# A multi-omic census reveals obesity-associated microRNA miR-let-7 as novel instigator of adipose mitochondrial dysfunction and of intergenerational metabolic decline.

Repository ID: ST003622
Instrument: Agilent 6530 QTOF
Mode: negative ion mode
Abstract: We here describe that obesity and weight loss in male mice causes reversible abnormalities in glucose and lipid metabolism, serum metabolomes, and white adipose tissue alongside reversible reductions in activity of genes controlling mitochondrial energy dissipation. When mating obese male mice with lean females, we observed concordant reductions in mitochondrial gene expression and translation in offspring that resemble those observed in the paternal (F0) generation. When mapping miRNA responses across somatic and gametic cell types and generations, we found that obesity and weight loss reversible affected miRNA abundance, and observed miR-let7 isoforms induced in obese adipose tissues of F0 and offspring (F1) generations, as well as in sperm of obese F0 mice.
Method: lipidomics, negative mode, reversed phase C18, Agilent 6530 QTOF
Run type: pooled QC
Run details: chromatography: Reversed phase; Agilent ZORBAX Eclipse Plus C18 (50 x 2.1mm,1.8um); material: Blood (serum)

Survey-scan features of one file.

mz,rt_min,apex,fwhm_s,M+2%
857.672,6.34,6.7e3,8,-
561.455,6.34,5.2e3,6,-
774.546,6.37,6.6e4,6,-
856.551,6.37,1.1e4,6,-
744.557,6.37,5.5e3,7,-
818.615,6.38,4.4e3,6,23
780.637,6.39,2.9e4,6,16
840.658,6.39,2.3e4,6,-
894.629,6.39,1.3e4,7,-
922.659,6.39,6.3e3,7,-
750.546,6.40,5.1e4,6,-
728.561,6.40,1.2e4,6,13
832.549,6.40,9.0e3,6,-
816.649,6.43,1.3e4,6,-
858.567,6.44,9.8e3,7,-
776.561,6.44,5.6e4,6,-
624.559,6.45,8.3e3,6,22
752.561,6.46,3.4e4,6,-
834.564,6.46,6.5e3,7,18
872.640,6.48,1.9e4,14,18
248.965,6.48,4.4e3,22,-
954.644,6.49,3.7e3,13,-
621.476,6.52,6.1e3,15,-
842.672,6.53,2.3e4,7,22
896.643,6.53,1.2e4,7,32
845.676,6.58,5.8e4,7,16
605.481,6.58,2.6e4,6,11
927.679,6.58,1.1e4,7,23
778.576,6.58,1.1e4,7,-
920.643,6.58,6.5e3,10,-
1009.680,6.58,4.5e3,7,-
948.676,6.59,3.4e3,7,28
806.652,6.60,1.6e4,7,17
866.672,6.60,1.2e4,6,26
914.658,6.63,3.5e3,7,-
768.637,6.64,1.4e4,6,19
800.663,6.65,2.2e4,6,17
828.661,6.65,1.2e4,7,-
882.638,6.65,5.4e3,7,-
860.675,6.65,3.6e3,5,-
